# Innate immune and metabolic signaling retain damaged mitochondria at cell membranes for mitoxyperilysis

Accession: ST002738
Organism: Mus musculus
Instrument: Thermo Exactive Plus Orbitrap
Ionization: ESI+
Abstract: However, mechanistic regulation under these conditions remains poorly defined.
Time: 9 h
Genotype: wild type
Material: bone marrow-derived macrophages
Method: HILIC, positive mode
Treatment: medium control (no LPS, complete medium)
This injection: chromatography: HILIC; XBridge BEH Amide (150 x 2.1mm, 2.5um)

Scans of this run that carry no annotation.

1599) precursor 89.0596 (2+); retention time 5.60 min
mass_to_charge <- c(106.1172, 102.1354, 89.0597, 80.4679, 72.0808, 72.0444, 71.0685, 70.2907, 55.6427, 55.0546, 54.3730)
abundance <- c(3, 3, 100, 3, 20, 25, 6, 3, 2, 4, 2)

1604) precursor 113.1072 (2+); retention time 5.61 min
mass_to_charge <- c(113.1073, 96.0807, 83.0603, 79.0542, 72.0808, 70.0652, 58.0654, 56.0498)
abundance <- c(71, 97, 3, 4, 5, 100, 7, 5)

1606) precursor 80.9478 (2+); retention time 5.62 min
mass_to_charge <- c(54.0342)
abundance <- c(100)

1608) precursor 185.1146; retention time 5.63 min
mass_to_charge <- c(185.1149, 141.1388, 97.8590, 92.8847, 72.0808)
abundance <- c(100, 11, 1, 1, 2)

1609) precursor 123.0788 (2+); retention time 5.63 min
mass_to_charge <- c(106.0288, 96.0444, 82.0525, 80.0495, 78.0338)
abundance <- c(9, 22, 70, 100, 9)

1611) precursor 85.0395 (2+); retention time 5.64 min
mass_to_charge <- c(85.0396, 68.0496, 58.0654)
abundance <- c(100, 2, 1)

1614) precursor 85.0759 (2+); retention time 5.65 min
mass_to_charge <- c(85.0760, 68.0496, 58.0654)
abundance <- c(100, 24, 14)

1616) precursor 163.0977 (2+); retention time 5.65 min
mass_to_charge <- c(163.0979, 140.0817, 122.0713, 107.0703, 89.0597, 82.0525, 81.0448, 57.0702, 55.0546, 54.0342)
abundance <- c(34, 5, 52, 9, 34, 3, 69, 40, 13, 100)

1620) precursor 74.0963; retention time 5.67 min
mass_to_charge <- c(74.0964, 74.0601)
abundance <- c(100, 1)

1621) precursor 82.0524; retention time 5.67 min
mass_to_charge <- c(82.0525, 55.0376, 54.0341, 54.0231)
abundance <- c(100, 80, 41, 7)

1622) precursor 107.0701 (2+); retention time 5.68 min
mass_to_charge <- c(91.0543, 89.0597, 79.0541, 66.0340)
abundance <- c(4, 62, 5, 100)

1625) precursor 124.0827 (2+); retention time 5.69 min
mass_to_charge <- c(83.0603, 83.0560, 83.0239, 82.0525, 81.0529)
abundance <- c(100, 57, 20, 23, 33)
